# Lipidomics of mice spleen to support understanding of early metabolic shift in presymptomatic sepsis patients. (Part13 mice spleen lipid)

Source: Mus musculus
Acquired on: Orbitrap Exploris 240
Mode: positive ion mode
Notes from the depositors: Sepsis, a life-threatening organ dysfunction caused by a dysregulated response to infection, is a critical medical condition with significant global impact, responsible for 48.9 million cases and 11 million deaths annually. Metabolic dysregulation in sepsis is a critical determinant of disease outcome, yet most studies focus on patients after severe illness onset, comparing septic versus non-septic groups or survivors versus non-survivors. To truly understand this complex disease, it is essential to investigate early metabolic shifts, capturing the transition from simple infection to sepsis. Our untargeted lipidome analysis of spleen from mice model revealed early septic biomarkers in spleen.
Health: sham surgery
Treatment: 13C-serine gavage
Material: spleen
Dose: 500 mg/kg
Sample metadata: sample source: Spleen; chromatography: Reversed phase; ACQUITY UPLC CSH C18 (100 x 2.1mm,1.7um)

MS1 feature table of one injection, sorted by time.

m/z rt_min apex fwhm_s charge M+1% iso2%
241.215 0.55 1.5e6 3 - - -
555.353 0.55 1.1e6 4 - - -
621.393 0.55 3.9e5 3 - - -
362.759 0.56 3.7e6 3 2 38 -
768.537 0.56 3.0e6 3 - - -
256.850 0.56 2.0e6 3 - - -
441.332 0.56 1.8e6 3 - - -
511.327 0.56 1.3e6 3 - - -
469.363 0.56 1.2e6 3 1 42 -
445.288 0.56 1.2e6 3 - - -
235.185 0.56 1.1e6 3 - - -
533.341 0.56 1.1e6 2 - - -
489.314 0.56 1.1e6 3 - - -
423.275 0.56 1.1e6 3 - - -
467.301 0.56 1.0e6 3 - - -
315.204 0.56 1.0e6 3 - - -
608.385 0.57 3.6e6 3 1 28 -
652.411 0.57 2.6e6 3 1 28 -
585.375 0.57 2.2e6 4 - - -
246.206 0.57 1.8e6 3 - - -
696.437 0.57 1.6e6 3 1 35 -
629.400 0.57 1.2e6 2 - - -
293.191 0.57 1.1e6 3 - - -
740.463 0.57 1.1e6 2 - - -
322.212 0.57 5.1e5 3 - - -
258.170 0.57 5.0e5 3 - - -
349.183 0.58 3.6e6 3 - - -
360.238 0.58 1.9e6 3 - - -
216.196 0.58 1.9e6 3 - - -
244.227 0.59 3.7e6 3 - - -
301.205 0.59 3.0e6 3 - - -
217.105 0.59 2.8e6 3 - - -
358.244 0.59 2.5e6 3 - - -
351.578 0.59 2.2e6 2 - - -
434.780 0.59 2.2e6 4 - - -
351.243 0.59 1.7e6 3 - - -
504.348 0.59 1.1e6 3 - - -
456.793 0.59 8.7e5 4 - - -
743.431 0.59 8.3e5 6 - - -
336.568 0.59 8.1e5 2 - - -
